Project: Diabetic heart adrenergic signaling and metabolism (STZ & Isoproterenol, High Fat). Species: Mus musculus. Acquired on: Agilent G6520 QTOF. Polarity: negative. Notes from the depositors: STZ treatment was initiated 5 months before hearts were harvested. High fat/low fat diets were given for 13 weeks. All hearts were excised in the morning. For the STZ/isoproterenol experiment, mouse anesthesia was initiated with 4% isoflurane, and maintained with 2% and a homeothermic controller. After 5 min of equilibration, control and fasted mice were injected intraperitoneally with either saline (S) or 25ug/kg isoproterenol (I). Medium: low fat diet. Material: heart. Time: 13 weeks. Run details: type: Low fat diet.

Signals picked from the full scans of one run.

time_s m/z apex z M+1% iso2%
97 626.513 8.2e3 1 43 -
98 122.964 4.0e3 - - -
100 345.081 4.0e3 1 24 39
102 247.036 4.1e3 - - -
111 575.313 6.5e3 1 40 -
113 582.338 5.3e3 1 42 38
114 554.325 1.6e4 1 33 -
114 626.332 1.3e4 1 44 -
114 578.323 1.2e4 1 56 84
114 602.302 1.2e4 1 42 75
114 577.328 1.1e4 - - -
114 435.241 5.4e3 1 29 -
114 552.304 4.9e3 - - -
115 556.309 1.7e4 1 29 21
115 628.318 1.0e4 1 41 22
115 480.298 5.0e3 - - -
115 481.228 4.9e3 1 35 -
115 628.516 4.7e3 - - -
115 627.516 4.2e3 - - -
116 530.289 1.0e4 1 33 38
116 409.226 7.4e3 1 24 -
116 655.545 5.7e3 - - -
116 480.295 4.4e3 - - -
116 389.269 4.0e3 1 37 -
117 995.988 3.3e4 1 24 5
117 277.115 1.2e4 - - -
118 415.295 1.1e4 1 30 20
118 541.351 4.4e3 - - -
118 157.119 4.2e3 - - -
119 327.224 6.5e3 - - -
120 590.538 7.0e3 1 47 -
120 413.280 6.4e3 1 28 -
120 727.977 5.8e3 1 17 -
120 242.170 5.8e3 - - -
121 303.225 8.9e3 1 23 -
121 285.215 6.9e3 - - -
123 336.318 2.1e4 1 34 -
123 253.210 1.1e4 1 21 -
123 309.270 8.5e3 1 27 -
123 309.216 6.8e3 - - -
123 619.571 5.2e3 - - -
124 121.037 1.8e4 1 8 -
124 473.209 5.4e3 - - -
125 255.226 9.4e4 1 19 3
125 445.177 1.4e4 1 31 -
125 331.257 7.0e3 1 30 -
125 330.250 4.0e3 - - -
125 311.284 4.0e3 1 25 -
126 281.241 1.5e5 1 20 -
126 283.256 2.4e4 1 20 -
126 59.013 1.5e4 - - -
126 329.242 1.5e4 - - -
126 618.568 1.2e4 - - -
126 461.348 6.0e3 1 31 -
126 285.092 4.0e3 - - -
127 279.226 1.4e5 1 20 -
127 651.506 1.5e4 1 41 -
127 223.023 1.5e4 1 24 13
127 405.147 1.2e4 1 37 16
127 239.054 1.1e4 1 25 -
127 165.037 9.2e3 1 18 -
127 297.040 8.0e3 1 24 25
127 641.556 8.0e3 - - -
127 646.598 6.9e3 1 41 -
127 163.057 5.0e3 - - -
127 706.612 4.8e3 - - -
127 551.321 4.2e3 - - -
128 701.532 7.9e3 - - -
129 848.483 9.2e3 1 49 43
129 602.290 8.8e3 - - -
130 790.521 3.2e5 1 50 13
130 703.492 2.7e4 1 48 53
130 626.514 2.2e4 - - -
130 680.535 9.6e3 - - -
130 391.252 8.3e3 1 30 -
130 821.609 7.8e3 1 59 49
130 279.036 6.8e3 - - -
130 868.543 6.2e3 1 61 -
130 421.136 5.4e3 1 26 42
130 794.567 5.2e3 1 74 42
131 707.519 5.8e3 - - -
132 627.464 6.7e4 1 41 48
133 670.572 1.2e4 1 48 -
133 668.559 6.3e3 1 52 -
134 653.477 2.3e5 - - -
134 655.486 1.2e5 - - -
134 654.491 9.5e4 - - -
137 672.573 5.5e3 1 43 -
139 684.581 4.7e4 1 45 26
139 982.968 2.0e4 1 24 6
139 709.926 5.3e3 1 28 38
139 687.559 5.2e3 1 48 -
140 955.951 5.2e5 1 20 33
140 682.573 7.4e4 1 49 -
140 679.507 2.7e4 1 47 91
140 658.551 2.1e4 1 40 13
140 614.515 1.2e4 1 46 49
140 642.544 1.0e4 1 48 38
140 134.891 8.1e3 - - -
140 640.531 6.1e3 - - -
